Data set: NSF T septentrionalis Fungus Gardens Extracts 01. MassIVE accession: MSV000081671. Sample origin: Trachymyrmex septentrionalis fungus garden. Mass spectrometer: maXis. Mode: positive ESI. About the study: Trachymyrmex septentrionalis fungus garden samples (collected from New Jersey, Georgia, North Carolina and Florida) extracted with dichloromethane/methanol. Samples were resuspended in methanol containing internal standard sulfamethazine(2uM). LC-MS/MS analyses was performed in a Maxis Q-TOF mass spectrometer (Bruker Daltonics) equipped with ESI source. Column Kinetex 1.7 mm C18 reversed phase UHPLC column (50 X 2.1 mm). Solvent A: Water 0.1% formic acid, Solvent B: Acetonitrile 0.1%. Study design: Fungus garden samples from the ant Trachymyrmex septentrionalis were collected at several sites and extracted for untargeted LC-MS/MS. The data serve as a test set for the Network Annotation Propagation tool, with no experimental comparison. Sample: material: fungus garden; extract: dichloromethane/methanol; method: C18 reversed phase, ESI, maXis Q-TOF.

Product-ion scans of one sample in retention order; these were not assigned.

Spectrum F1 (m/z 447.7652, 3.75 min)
218.0992	48
229.8976	29
265.1652	37
269.1372	37
270.9235	36
279.0782	39
288.9637	56
292.8597	49
314.8066	33
321.1191	32
337.1001	38
339.2114	55
425.2276	100
425.7218	50

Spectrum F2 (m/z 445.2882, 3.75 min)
177.1142	59
231.0934	66
247.0017	60
264.9202	55
277.1071	90
283.1991	65
286.9781	71
287.1491	55
303.1207	70
322.9865	64
332.8926	53
346.9896	53
359.2451	81
425.2267	100

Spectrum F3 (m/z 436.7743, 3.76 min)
211.0694	58
233.0837	84
253.0619	63
265.0186	54
283.1770	64
344.8997	100
346.1455	57
347.1754	68
352.0782	58
367.1853	82
371.0040	58
375.2036	66
410.9332	80
417.0400	62

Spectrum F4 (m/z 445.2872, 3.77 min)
207.0595	66
216.1233	90
263.1516	89
278.8856	81
283.9298	79
293.0167	71
336.9665	94
349.9577	82
365.0146	73
375.1740	74
403.2056	69
410.9140	73
425.2226	100
443.2610	89

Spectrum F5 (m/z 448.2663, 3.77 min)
199.0941	79
221.1454	66
226.8133	60
267.1792	61
296.1218	62
304.9167	69
331.1720	71
333.1951	77
391.1956	90
393.8710	100
404.0031	59
420.2233	61
425.7119	71
429.9379	88

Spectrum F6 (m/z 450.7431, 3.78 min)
205.9863	12
221.1354	9
238.9466	20
254.8208	16
267.9279	15
285.2037	26
292.9832	13
302.1938	17
324.9375	10
365.9995	14
370.8687	17
443.4211	15
448.2338	21
450.7446	100

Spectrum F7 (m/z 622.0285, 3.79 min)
190.9698	12
353.9418	11
356.1447	14
368.9760	15
409.8015	12
442.8778	12
457.9919	13
468.9535	12
475.9852	16
477.9806	27
479.1752	12
558.0095	14
559.0228	11
622.0287	100

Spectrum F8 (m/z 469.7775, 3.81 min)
206.9838	69
221.9762	75
233.0642	76
259.0932	74
260.9774	97
284.1435	100
306.1467	96
348.0542	98
350.3996	91
350.6973	69
419.0461	91
435.2328	78
447.2447	88
457.4212	100

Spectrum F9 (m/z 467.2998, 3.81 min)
177.1143	64
178.1176	56
199.0951	100
217.0416	61
237.9028	73
244.9670	64
251.1349	79
268.0374	65
285.1159	82
306.1530	74
328.0013	52
437.2438	52
447.2337	57
451.1129	50

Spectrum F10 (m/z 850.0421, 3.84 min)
293.1008	11
522.5444	10
540.7763	10
598.9244	10
599.9947	8
648.7092	7
654.7774	10
662.9619	9
696.8408	9
732.8596	7
733.9449	7
807.9996	100
809.0074	22
847.8682	14

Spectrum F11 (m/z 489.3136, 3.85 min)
177.1111	59
221.1496	56
243.0280	92
290.0004	70
322.9082	63
328.0715	58
328.2551	67
328.8932	69
342.2307	100
377.1533	73
392.9908	61
402.4944	65
459.2251	81
469.2497	72

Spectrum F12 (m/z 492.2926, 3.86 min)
243.1216	79
243.9810	63
251.9696	71
296.9528	67
344.8482	68
356.9970	100
374.0953	90
375.1996	75
376.0583	69
409.1570	77
411.0393	75
439.1176	82
465.2615	91
479.2664	78

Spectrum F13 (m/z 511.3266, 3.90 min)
188.1016	100
195.1288	71
294.9423	66
315.0351	53
317.9992	96
324.9022	59
375.1992	70
390.8556	70
403.4530	91
435.2316	62
454.5427	64
469.7409	82
479.2166	72
479.2561	97

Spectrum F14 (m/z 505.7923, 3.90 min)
199.1230	88
226.0668	54
249.0656	58
273.0257	53
331.1837	48
354.9225	61
358.9307	76
375.9031	60
393.2072	100
395.1294	50
411.9119	65
424.4695	53
479.1538	57
479.2467	52

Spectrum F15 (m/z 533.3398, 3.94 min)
261.9866	74
299.9873	100
302.0166	41
311.0630	48
312.9395	59
346.8922	56
367.3754	63
394.9967	50
404.9872	38
414.8650	57
433.9796	72
436.1052	53
471.0953	54
471.2560	54

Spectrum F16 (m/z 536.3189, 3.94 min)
145.9850	74
199.0949	89
221.1370	100
227.1416	67
238.1682	69
239.1480	97
243.1188	73
268.8751	71
277.1803	65
309.1925	84
327.1957	68
352.0356	81
361.9079	67
387.4458	68

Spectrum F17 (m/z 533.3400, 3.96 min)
177.1202	83
263.1255	100
331.2074	47
342.9367	67
360.8951	51
366.9514	56
371.2416	48
373.3125	63
392.0836	75
403.1536	69
405.0970	71
448.8340	49
466.9917	56
477.9589	61

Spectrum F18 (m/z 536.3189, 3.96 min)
221.1319	100
225.0010	78
235.9333	66
277.0858	79
331.1786	66
386.9994	90
388.8769	62
395.0844	83
419.0260	63
419.2266	60
424.3847	69
435.2088	70
485.2143	86
507.2816	70

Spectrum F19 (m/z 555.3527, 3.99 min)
177.1142	67
188.1035	100
224.1023	57
283.1775	56
335.9825	61
340.9432	60
381.0268	87
385.2080	61
390.9019	70
503.0074	60
503.2147	57
508.9478	60
520.7626	57
552.2997	62

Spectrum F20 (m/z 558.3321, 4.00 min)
168.8591	62
188.1074	82
309.1908	78
328.9404	69
331.1738	57
334.9261	62
371.0010	59
372.2307	100
385.8931	70
394.9105	56
411.1178	56
411.9187	66
446.5231	87
513.2722	75

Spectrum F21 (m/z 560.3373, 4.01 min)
221.1448	52
239.1564	88
247.1309	75
285.0698	71
304.0617	50
344.9137	67
346.8130	48
395.8346	60
453.0128	53
456.0482	57
504.1753	59
525.2920	65
557.3066	65
557.7961	100

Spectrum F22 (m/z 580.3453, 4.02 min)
166.0860	74
188.1001	99
190.8485	65
221.1362	100
288.9015	57
322.9734	62
331.1731	66
339.9463	68
376.8210	65
385.2291	66
435.2332	76
441.9974	62
450.5470	64
523.2822	59

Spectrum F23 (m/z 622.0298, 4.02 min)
227.0150	13
227.0447	7
299.1204	13
342.9181	8
371.1034	11
378.9815	10
416.2210	14
434.9366	8
452.3558	9
498.7569	11
501.9800	8
539.9947	43
558.0047	9
622.0275	100

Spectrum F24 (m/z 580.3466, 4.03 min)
177.1117	54
199.0941	54
280.9434	63
309.1882	56
311.8962	55
327.2152	59
353.0041	62
391.1968	100
424.0218	55
427.0046	53
437.9707	55
465.2533	90
499.0699	55
551.3130	56

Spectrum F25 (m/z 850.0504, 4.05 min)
484.7749	13
490.8669	15
498.9338	11
546.3182	14
567.3677	12
594.0759	12
614.8732	13
632.6670	13
635.8076	12
695.9878	13
749.3461	15
784.8818	20
808.0152	100
809.0049	13

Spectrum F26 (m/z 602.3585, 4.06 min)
177.1172	70
211.1208	61
261.1297	63
283.1800	58
310.1854	59
320.9324	69
327.1989	100
327.2361	61
373.0611	69
425.1769	70
445.0576	61
479.2534	59
567.3013	58
569.3636	53

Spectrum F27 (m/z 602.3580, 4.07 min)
175.0991	83
205.1115	67
221.1427	83
283.1720	70
297.0643	85
307.8689	66
392.8817	83
400.8380	85
411.9765	69
419.2223	76
438.2437	63
482.2796	64
525.0092	100
525.2908	83

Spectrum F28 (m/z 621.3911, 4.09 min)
177.1114	68
219.1228	99
221.1376	61
239.1491	100
262.1264	49
265.1720	60
308.8824	88
420.9402	54
490.9740	71
492.3050	49
517.9193	73
525.1735	49
529.9420	63
601.3368	51

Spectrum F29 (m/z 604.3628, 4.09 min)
177.1103	42
180.0599	60
243.9102	44
365.1407	45
386.8076	41
390.4257	44
398.0359	43
424.7534	54
434.5162	45
457.9691	43
489.9008	66
537.0109	38
601.3262	100
602.3377	46

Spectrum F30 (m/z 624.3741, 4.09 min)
188.1049	19
221.1440	19
240.1581	15
265.1587	14
393.2098	17
418.9215	16
431.2560	14
443.9077	14
451.9571	16
459.9564	19
532.9193	15
567.1747	15
595.3309	14
622.0337	100

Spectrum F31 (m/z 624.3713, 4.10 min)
190.1142	20
221.1340	29
265.1621	14
283.1682	18
346.0525	16
375.1952	13
382.9109	21
391.1897	13
474.0274	14
479.2357	15
492.9181	21
601.3338	14
622.0274	100
622.3091	15

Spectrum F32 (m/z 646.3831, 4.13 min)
177.1094	100
353.2314	39
398.2496	31
410.9043	30
441.2651	30
523.1889	31
544.9520	33
569.3212	32
570.3121	31
574.8970	35
587.0070	32
595.3319	40
627.2866	35
644.0275	32

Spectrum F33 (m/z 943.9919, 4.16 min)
466.8603	12
472.7930	10
505.9244	11
584.7797	13
604.8547	10
720.7850	10
730.9498	10
749.8700	12
802.0154	10
819.7537	12
825.3913	10
840.9066	14
853.1658	17
943.9977	100

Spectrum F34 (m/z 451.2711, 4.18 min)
239.1482	60
245.9077	60
255.0833	100
258.9496	72
283.9761	85
302.8856	57
338.9396	64
345.1666	72
359.2441	77
370.9967	47
372.6878	95
407.0593	57
416.1133	59
438.2487	51

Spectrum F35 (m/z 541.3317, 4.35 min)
188.1041	58
220.0398	53
264.9147	73
316.9522	53
338.8517	57
349.1821	100
375.9381	60
378.9295	62
390.9899	55
393.2142	53
404.4863	69
438.2462	70
444.0533	55
526.3322	55

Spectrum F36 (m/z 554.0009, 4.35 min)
177.1140	86
207.0301	58
221.1434	58
256.1048	61
283.1109	69
303.1942	99
309.1901	70
362.8475	70
395.4819	66
419.2216	60
423.0420	66
423.9515	65
437.2245	62
552.3350	100

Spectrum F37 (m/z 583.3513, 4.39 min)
210.1173	40
221.1367	100
303.1410	43
328.6730	50
371.2224	75
428.2184	45
508.7314	51
509.3115	50
523.3193	42
541.2520	43
551.9343	41
556.2742	50
559.3228	45
567.3086	47

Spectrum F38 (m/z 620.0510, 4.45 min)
221.1421	100
243.1209	42
325.1884	51
327.2233	90
351.9564	62
384.9916	49
402.8790	42
469.2361	42
471.2470	62
496.0936	46
507.2832	43
538.7291	46
558.0273	77
599.6869	42

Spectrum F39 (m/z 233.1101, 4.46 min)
233.1099	100

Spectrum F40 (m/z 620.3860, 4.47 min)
212.9856	69
231.0969	58
244.0976	60
323.2541	57
333.3524	69
412.0405	78
432.6551	76
454.9173	59
479.2537	68
510.7856	54
515.7923	55
522.2560	57
564.3401	66
599.6654	100

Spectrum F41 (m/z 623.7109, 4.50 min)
219.1261	8
242.9890	10
283.1786	12
299.9907	12
398.9572	8
445.0433	8
482.1818	10
523.9319	8
526.8213	9
530.9530	8
534.7983	12
539.9984	9
561.0175	8
622.0233	100

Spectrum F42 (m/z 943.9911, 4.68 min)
281.0421	17
433.9499	12
585.6774	12
596.9751	12
632.8406	12
727.8749	12
733.2673	12
740.9137	16
742.9538	15
746.6597	15
776.2120	15
835.0128	19
929.0274	11
943.9913	100

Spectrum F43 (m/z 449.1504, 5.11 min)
185.0110	8
239.0420	8
244.0366	11
260.9938	8
302.0014	16
337.0207	100
338.0205	22
339.0338	11
346.9417	7
351.9876	8
353.1220	10
389.2837	9
393.0870	60
396.8294	11

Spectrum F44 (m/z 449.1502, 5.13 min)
222.9301	14
231.1598	14
235.9254	20
258.9436	11
264.0641	19
291.1747	21
302.2884	12
303.0710	13
306.9799	17
337.0209	100
345.0076	12
354.1553	13
395.0996	15
433.0971	17

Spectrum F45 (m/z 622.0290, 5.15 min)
274.9335	8
291.0984	7
375.2172	10
393.9775	7
437.2336	10
460.2995	9
464.8759	9
477.9980	8
478.9960	9
498.9544	9
503.0247	7
533.7858	11
602.0395	9
622.0317	100

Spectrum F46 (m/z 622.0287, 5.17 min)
188.1049	10
221.1359	18
252.1558	9
266.0820	10
289.0913	10
337.1076	10
381.0052	11
469.9735	10
479.0217	12
492.7760	9
514.9670	9
582.9212	9
604.9993	10
622.0246	100

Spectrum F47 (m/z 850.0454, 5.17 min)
337.1141	12
349.0143	10
403.2488	15
616.0993	10
624.3692	12
675.9883	11
690.0966	12
698.9728	11
736.8658	10
746.9070	10
757.7364	12
807.9999	100
809.0065	33
816.9709	10

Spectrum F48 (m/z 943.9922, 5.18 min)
339.2836	12
347.1552	12
363.2123	16
399.4460	16
524.7639	11
549.2689	11
594.9537	13
634.7754	14
647.0921	16
657.9807	11
684.7375	11
685.9612	16
806.7819	11
943.9914	100

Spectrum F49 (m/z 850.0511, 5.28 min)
215.1344	10
402.7609	12
409.1682	12
420.2198	10
520.9510	10
526.2181	12
537.8060	10
548.8193	12
618.8894	10
637.8237	11
689.0411	10
689.2325	10
807.9989	100
808.0680	18

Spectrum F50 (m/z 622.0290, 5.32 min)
296.0715	20
300.1410	14
302.6786	23
326.7684	16
339.0570	16
369.2122	20
394.1670	21
454.0258	29
522.9790	15
533.1704	14
558.0612	15
569.1065	20
569.3136	15
622.0297	100

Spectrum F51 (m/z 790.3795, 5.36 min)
248.9433	9
267.1248	19
277.2155	14
281.1071	11
353.8871	12
387.1762	89
409.1580	100
526.7838	9
538.7845	12
547.8730	10
559.3902	10
672.0811	10
734.0580	11
769.0659	10

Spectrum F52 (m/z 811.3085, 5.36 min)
409.1557	13
410.1740	7
425.1342	100
426.1407	25
426.1913	5
427.1272	8
428.1343	5
443.1384	5
486.0976	4
537.4800	6
630.8428	4
635.0715	6
647.2935	5
716.9767	6

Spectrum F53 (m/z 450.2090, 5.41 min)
188.1436	55
195.9260	16
204.1326	23
206.1548	15
262.9987	14
263.2447	16
270.1441	54
321.2148	14
330.1702	55
332.1758	16
353.1692	19
390.1899	100
391.1937	50
450.2135	50

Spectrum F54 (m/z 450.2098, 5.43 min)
188.1440	21
189.1449	23
263.1259	20
270.1471	27
270.2266	18
304.1218	20
330.1689	28
331.1687	27
338.0255	22
368.2023	20
390.0350	20
390.1848	79
391.1930	17
450.2100	100

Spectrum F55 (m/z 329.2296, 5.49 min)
208.8840	5
221.0195	14
225.1167	11
236.9002	24
278.9522	17
285.1890	12
287.2043	5
329.2330	100

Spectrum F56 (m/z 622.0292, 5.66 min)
199.0917	11
275.1152	9
316.1938	8
336.9329	10
407.8464	13
409.1568	8
409.9435	10
412.7420	10
420.1786	8
430.3827	12
441.3631	12
444.0250	10
600.7280	10
622.0267	100

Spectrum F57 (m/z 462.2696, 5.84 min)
173.0817	34
203.0985	14
211.1342	13
217.1074	59
255.1609	48
256.1617	19
273.1670	11
297.0842	11
345.1552	69
359.2539	11
379.1254	12
401.2140	26
445.2481	100
446.2474	21

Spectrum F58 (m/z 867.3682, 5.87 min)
332.1744	9
353.9590	11
426.4522	9
437.1832	19
451.1945	9
453.1675	100
454.1613	30
454.1964	10
475.0643	8
573.8026	9
651.9863	9
772.0743	9
808.3354	8
832.0877	9

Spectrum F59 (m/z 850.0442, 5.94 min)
284.1168	9
437.1885	18
438.2068	16
442.0575	12
455.9187	9
459.1006	10
472.8297	9
480.9352	9
505.1638	9
576.0505	10
621.8040	9
630.7266	18
808.0018	100
809.0097	15

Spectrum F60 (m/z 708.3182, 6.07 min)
266.1898	18
267.1908	15
328.1997	12
337.1071	22
348.9368	13
381.1244	14
406.4540	15
471.0424	12
516.8390	12
588.2827	21
629.2048	12
648.3000	42
649.3005	17
708.3203	100

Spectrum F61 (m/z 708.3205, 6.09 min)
218.1617	14
266.1875	32
288.1686	13
337.1035	18
367.2126	16
375.9163	13
398.8224	11
468.2358	12
492.9755	13
503.9365	11
517.9930	13
588.2709	16
648.3059	45
708.3224	100

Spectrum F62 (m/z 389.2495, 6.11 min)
196.1047	13
215.1198	14
237.1255	9
247.0802	12
302.9423	7
313.9195	7
332.7809	5
336.9668	9
348.8135	12
387.2226	14
389.2529	100

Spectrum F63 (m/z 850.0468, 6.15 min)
243.0974	12
321.2434	12
337.1081	10
365.1696	11
452.2954	8
453.3565	10
660.6190	13
668.0589	8
681.1127	11
717.0003	10
720.9874	8
747.3152	8
807.9957	100
809.0034	22

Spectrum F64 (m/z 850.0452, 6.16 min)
328.1220	10
347.1976	11
413.2086	11
440.9839	14
577.0412	13
661.0259	12
661.5951	12
728.3422	12
735.6321	12
761.2620	11
772.0695	12
773.9919	14
808.0017	100
808.9985	21

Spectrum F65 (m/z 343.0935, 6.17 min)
165.9765	7
198.1262	5
200.0411	8
228.0299	6
234.0036	7
261.0150	100
262.0728	5
263.0172	14
290.9182	6
303.2838	7
306.1323	7
316.8977	9
331.8539	10

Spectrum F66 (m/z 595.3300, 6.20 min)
293.1418	12
297.1008	12
317.1411	14
317.1728	11
318.1397	15
335.1496	100
335.2417	11
336.1665	19
353.1644	86
377.0992	15
383.7573	13
403.9400	10
539.2692	29
557.1327	13

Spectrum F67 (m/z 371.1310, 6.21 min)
195.1356	13
211.0615	9
240.1262	8
243.0877	7
273.0558	8
317.1404	27
335.0941	8
335.1516	48
335.1975	8
336.1978	10
341.1618	9
353.1597	100
354.1684	37
356.1499	11

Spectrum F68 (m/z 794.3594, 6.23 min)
292.2097	11
346.1628	8
374.2060	6
536.0105	6
536.1079	6
616.9205	6
670.3672	6
674.2981	6
675.3119	12
734.3377	45
735.3419	43
736.3376	8
757.5370	5
794.3602	100

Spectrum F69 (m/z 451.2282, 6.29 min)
225.1021	14
242.1244	10
250.9428	7
268.1055	12
282.7893	8
324.2023	10
325.2053	15
343.2150	8
344.8772	7
350.1844	24
366.1091	7
368.1196	6
368.2143	8
451.2306	100

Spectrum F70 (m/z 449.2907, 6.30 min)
199.1247	15
225.1044	20
242.1291	32
268.1086	31
285.1322	8
303.1452	13
324.2084	100
325.2085	23
350.1849	99
351.1849	25
353.2426	7
363.1553	6
367.2046	9
368.2130	6

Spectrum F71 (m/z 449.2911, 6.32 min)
199.1213	16
242.1277	29
243.1299	10
268.1046	26
269.1122	11
285.1354	13
324.2044	100
325.2131	18
350.1870	56
351.1847	16
352.1898	9
353.2478	55
354.2484	10
367.2130	23

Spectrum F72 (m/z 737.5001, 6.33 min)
195.0319	4
353.2419	5
378.1974	4
429.2137	4
435.2416	5
437.1827	4
471.2671	4
482.8300	4
527.0031	4
584.5924	5
608.7363	5
640.2924	4
686.9821	5
737.5054	100

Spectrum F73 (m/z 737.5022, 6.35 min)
224.1288	11
399.2183	10
414.8449	8
421.1856	12
483.2337	10
505.1159	12
556.9575	8
573.8580	8
574.2254	12
588.9074	9
638.9551	8
671.1372	8
731.3811	8
737.5031	100

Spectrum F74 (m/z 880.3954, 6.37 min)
195.1164	10
209.1110	10
252.8008	11
295.1721	11
398.2451	9
448.7001	8
552.5033	12
658.9578	13
819.2819	9
820.3694	12
821.3595	11
821.4081	16
822.3835	15
880.3828	100

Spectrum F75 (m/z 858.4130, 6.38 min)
171.0842	23
195.1170	14
233.1365	15
246.8321	15
313.0945	17
318.2254	100
378.2358	44
449.1829	19
473.3263	16
551.4835	14
558.2215	21
628.4589	19
651.5182	14
834.3783	14

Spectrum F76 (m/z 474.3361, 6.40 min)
175.1572	16
191.1464	16
195.0070	16
203.1400	23
239.1437	13
241.1162	14
271.1990	20
297.1743	14
301.0118	22
311.1448	14
340.9697	14
353.2463	100
354.2481	46
456.1798	19

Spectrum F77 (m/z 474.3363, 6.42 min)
191.1484	6
227.1076	5
238.2249	5
241.1222	10
298.1935	6
326.2095	5
331.2252	5
333.0661	6
346.2144	5
353.2094	6
353.2484	100
353.3489	6
354.2510	40
455.2812	9

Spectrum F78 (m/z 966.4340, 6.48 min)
289.2037	26
358.8667	16
385.1327	15
456.2074	13
524.3028	24
524.7651	13
535.0745	15
611.2139	16
659.2922	20
702.3551	20
767.6727	15
786.7928	17
933.4543	14
966.4317	100

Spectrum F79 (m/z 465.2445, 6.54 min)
199.0965	4
243.1739	4
314.9055	4
325.2629	4
331.2289	6
331.2811	5
367.2635	9
375.1801	5
390.8808	4
411.0046	4
429.0166	5
434.8689	7
440.0439	5
465.2483	100

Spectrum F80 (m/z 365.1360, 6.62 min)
212.1420	56
228.9346	47
244.1530	78
254.8729	51
276.8925	61
301.2146	25
307.1376	37
311.1212	53
312.9030	42
325.0717	49
329.1414	33
330.3133	50
348.1515	35
349.1862	100

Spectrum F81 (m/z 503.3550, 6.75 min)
210.9741	7
211.0344	8
213.0943	8
219.0252	8
252.9678	8
259.1181	8
292.8724	7
304.1446	9
333.0656	8
339.2857	8
352.9455	9
374.8698	8
435.1876	7
503.3535	100

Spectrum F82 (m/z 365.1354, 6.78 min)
196.9463	4
202.1125	9
219.9857	8
230.1234	4
232.9955	9
237.1240	5
243.1010	5
270.0181	5
282.2786	7
284.2954	12
285.2957	6
318.8713	4
350.2312	7
365.1367	100

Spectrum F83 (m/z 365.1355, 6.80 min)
235.0492	8
238.0480	11
267.0476	7
284.3046	13
285.2274	6
285.2964	12
299.1615	9
330.3067	22
363.1565	10
365.1357	100

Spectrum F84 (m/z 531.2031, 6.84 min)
267.0874	14
268.0940	4
285.0982	21
303.1127	14
365.1389	5
367.1818	5
413.1502	24
415.1494	8
452.3346	5
477.2156	5
495.2243	81
496.2330	25
497.2333	4
531.1987	100

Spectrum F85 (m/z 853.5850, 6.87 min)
233.1851	9
299.2651	7
451.2666	11
451.9957	7
479.2645	20
542.2500	9
616.9893	7
646.8107	7
655.2097	8
690.4788	7
807.9984	40
808.0311	31
809.0150	25
853.5948	100

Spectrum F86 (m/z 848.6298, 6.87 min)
322.8268	12
332.2497	13
366.1414	14
456.1731	15
479.1697	18
532.2178	18
560.9195	13
635.0205	11
637.9459	15
676.8778	11
702.1351	12
721.3981	14
808.0017	100
809.0092	12

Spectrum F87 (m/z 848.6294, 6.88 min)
349.2458	15
408.4130	15
523.1404	16
528.9973	18
532.2189	17
621.1006	17
627.1591	14
675.9741	17
678.9665	15
687.2948	18
744.0272	15
808.0054	100
808.2665	16
809.0222	21

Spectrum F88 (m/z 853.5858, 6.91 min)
227.0699	2
309.1296	2
373.1588	2
397.2592	2
430.8310	2
527.3118	2
542.9878	2
557.9575	3
573.0320	2
616.3488	2
714.9981	2
807.9986	7
808.9990	2
853.5820	100

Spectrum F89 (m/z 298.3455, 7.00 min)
183.1207	15
186.2203	17
187.0534	7
202.8748	7
211.1392	6
212.1646	11
213.1485	7
238.1146	6
238.8621	6
248.9030	7
253.1936	6
257.1484	7
283.0266	9
298.3445	100

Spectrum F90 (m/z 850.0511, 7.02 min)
302.1469	12
368.1696	18
436.9349	13
633.8378	16
653.6799	18
657.4289	13
746.2728	16
755.3357	15
776.9390	12
789.9778	13
807.9966	100
810.0040	16
821.4114	18
847.4200	14

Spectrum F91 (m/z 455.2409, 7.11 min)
199.1023	9
229.0862	12
231.0992	10
239.1450	9
282.9138	9
307.1472	9
383.2715	7
389.2453	8
391.1886	11
415.1998	8
452.2470	7
453.2409	8
453.3701	7
455.2384	100
